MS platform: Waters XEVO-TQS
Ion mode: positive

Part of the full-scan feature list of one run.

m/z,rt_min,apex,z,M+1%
604.504,16.23,7.8e6,-,-
825.265,16.23,7.8e6,-,-
810.288,16.23,7.5e6,-,-
810.160,16.23,7.3e6,-,-
602.776,16.23,7.1e6,-,-
836.466,16.23,7.1e6,-,-
550.736,16.23,7.1e6,-,-
825.649,16.23,7.1e6,-,-
836.338,16.23,7.0e6,-,-
825.137,16.23,6.9e6,-,-
839.283,16.23,6.8e6,-,-
825.521,16.23,6.6e6,-,-
577.492,16.28,5.1e7,-,-
577.556,16.28,4.8e7,-,-
576.916,16.28,3.5e7,-,-
579.092,16.28,1.6e7,-,-
579.348,16.28,1.5e7,-,-
579.284,16.28,1.5e7,-,-
603.736,16.28,1.4e7,-,-
578.964,16.28,1.4e7,-,-
603.800,16.28,1.4e7,-,-
824.433,16.28,1.3e7,-,-
824.305,16.28,1.2e7,-,-
824.625,16.28,1.2e7,-,-
824.753,16.28,1.1e7,-,-
824.241,16.28,1.1e7,-,-
604.440,16.28,1.1e7,-,-
552.272,16.28,9.1e6,-,-
551.888,16.28,9.0e6,-,-
604.248,16.28,8.9e6,-,-
825.393,16.28,8.6e6,-,-
603.864,16.28,8.3e6,-,-
824.881,16.28,8.1e6,-,-
604.760,16.28,8.1e6,-,-
838.451,16.28,7.8e6,-,-
838.579,16.28,7.7e6,-,-
823.985,16.28,7.5e6,-,-
604.696,16.28,7.3e6,-,-
825.009,16.28,7.3e6,-,-
825.073,16.28,7.2e6,-,-
825.329,16.28,7.1e6,-,-
838.515,16.28,7.1e6,-,-
607.192,16.28,7.1e6,-,-
607.256,16.28,7.0e6,-,-
838.131,16.28,7.0e6,-,-
838.899,16.28,7.0e6,-,-
838.259,16.28,6.9e6,-,-
825.457,16.28,6.8e6,-,-
825.585,16.28,6.7e6,-,-
605.272,16.33,1.8e7,-,-
605.208,16.33,1.7e7,-,-
605.592,16.33,1.4e7,-,-
605.016,16.33,1.4e7,-,-
604.952,16.33,1.3e7,-,-
605.720,16.33,1.3e7,-,-
604.824,16.33,9.1e6,-,-
606.360,16.33,7.5e6,-,-
838.643,16.33,7.1e6,-,-
606.296,16.33,7.1e6,-,-
605.528,16.38,1.8e7,-,-
579.220,16.38,1.6e7,-,-
579.604,16.38,1.5e7,-,-
605.784,16.38,8.6e6,-,-
605.912,16.38,8.5e6,-,-
606.232,16.38,7.4e6,-,-
606.488,16.38,7.2e6,-,-
606.040,16.38,6.7e6,-,-
605.464,16.44,1.9e7,-,-
605.336,16.44,1.7e7,-,-
605.144,16.44,1.7e7,-,-
605.400,16.44,1.7e7,-,-
605.080,16.44,1.6e7,-,-
579.476,16.44,1.5e7,-,-
578.836,16.44,1.3e7,-,-
604.888,16.44,1.2e7,-,-
606.424,16.44,8.2e6,-,-
838.323,16.44,8.0e6,-,-
606.552,16.44,7.8e6,-,-
606.104,16.44,7.6e6,-,-
579.860,16.44,7.6e6,-,-
606.168,16.44,7.4e6,-,-
605.848,16.44,7.2e6,-,-
838.067,16.44,7.0e6,-,-
605.976,16.44,7.0e6,-,-
605.656,16.49,1.2e7,-,-
782.701,16.70,8.2e6,-,-
768.492,16.75,6.9e6,-,-
757.099,16.86,6.6e6,-,-
784.750,16.96,6.8e6,-,-
756.395,17.02,1.3e7,-,-
756.459,17.02,1.1e7,-,-
784.494,17.07,7.2e6,-,-
782.381,17.12,1.1e7,-,-
782.125,17.12,1.1e7,-,-
784.558,17.17,8.1e6,-,-
756.779,17.17,7.4e6,-,-
756.139,17.23,1.1e7,-,-
784.173,17.23,8.0e6,-,-
781.933,17.28,7.6e6,-,-
756.843,17.33,7.0e6,-,-
782.957,17.33,7.0e6,-,-
782.189,17.39,1.0e7,-,-
756.331,17.44,1.1e7,-,-
782.829,17.44,7.4e6,-,-
757.355,17.49,6.7e6,-,-
784.237,17.54,1.0e7,-,-
132.006,17.54,7.3e6,-,-
333.731,17.54,6.7e6,-,-
246.988,17.60,1.1e7,-,-
756.587,17.60,1.0e7,-,-
784.302,17.60,7.9e6,-,-
783.917,17.60,6.8e6,-,-
756.907,17.60,6.7e6,-,-
782.637,17.65,9.6e6,-,-
782.765,17.65,7.5e6,-,-
132.134,17.70,7.3e6,-,-
784.621,17.70,6.9e6,-,-
783.021,17.70,6.7e6,-,-
757.483,17.70,6.7e6,-,-
756.523,17.75,1.2e7,-,-
756.011,17.75,1.0e7,-,-
783.213,17.75,6.8e6,-,-
782.445,17.81,1.0e7,-,-
756.715,17.81,8.9e6,-,-
784.429,17.81,8.8e6,-,-
755.947,17.81,8.4e6,-,-
782.509,17.86,1.0e7,-,-
756.075,17.86,9.8e6,-,-
247.052,17.97,1.1e7,-,-
278.933,17.97,7.1e6,-,-
577.812,17.97,6.8e6,-,-
782.253,18.02,1.2e7,-,-
756.203,18.02,1.2e7,-,-
782.573,18.02,1.0e7,-,-
782.061,18.02,9.9e6,-,-
784.110,18.02,8.6e6,-,-
784.045,18.02,7.5e6,-,-
279.125,18.02,7.4e6,-,-
279.189,18.02,6.7e6,-,-
783.149,18.07,7.0e6,-,-
246.604,18.07,6.8e6,-,-
756.267,18.12,1.1e7,-,-
783.981,18.12,7.3e6,-,-
135.527,18.18,1.0e7,-,-
247.372,18.18,7.8e6,-,-
304.860,18.18,6.8e6,-,-
135.911,18.23,4.4e7,-,-
135.655,18.23,3.0e7,-,-
136.360,18.23,2.8e7,-,-
756.651,18.23,9.6e6,-,-
136.488,18.23,6.9e6,-,-
136.424,18.28,1.6e7,-,-
784.365,18.28,8.2e6,-,-
135.591,18.33,2.4e7,-,-
768.364,18.33,7.6e6,-,-
784.686,18.33,6.7e6,-,-
136.232,18.39,4.4e7,-,-
135.783,18.39,4.1e7,-,-
136.296,18.39,4.1e7,-,-
305.052,18.39,7.2e6,-,-
132.070,18.39,6.9e6,-,-
755.883,18.44,7.4e6,-,-
131.878,18.44,7.1e6,-,-
246.860,18.49,1.1e7,-,-
246.796,18.49,1.1e7,-,-
305.436,18.49,7.1e6,-,-
149.996,18.55,1.3e7,-,-
781.997,18.55,8.9e6,-,-
305.308,18.55,8.1e6,-,-
278.805,18.55,7.3e6,-,-
149.740,18.60,1.3e7,-,-
225.925,18.60,8.0e6,-,-
135.719,18.65,3.4e7,-,-
782.317,18.70,1.1e7,-,-
226.181,18.70,9.6e6,-,-
135.975,18.76,5.0e7,-,-
136.104,18.76,4.8e7,-,-
136.040,18.76,4.6e7,-,-
135.847,18.76,4.2e7,-,-
149.868,18.76,1.4e7,-,-
149.804,18.76,1.1e7,-,-
246.924,18.76,1.1e7,-,-
305.372,18.76,8.1e6,-,-
125.092,18.76,6.7e6,-,-
136.168,18.81,4.8e7,-,-
247.244,18.81,1.0e7,-,-
150.381,18.81,9.5e6,-,-
783.341,18.81,7.9e6,-,-
757.291,18.81,7.0e6,-,-
150.317,18.86,1.1e7,-,-
246.668,18.86,8.0e6,-,-
247.116,18.91,1.1e7,-,-
226.117,18.91,8.6e6,-,-
150.060,19.07,1.4e7,-,-
150.125,19.07,1.3e7,-,-
246.732,19.07,9.0e6,-,-
278.997,19.07,7.3e6,-,-
225.733,19.07,7.1e6,-,-
150.253,19.13,1.4e7,-,-
150.189,19.13,1.4e7,-,-
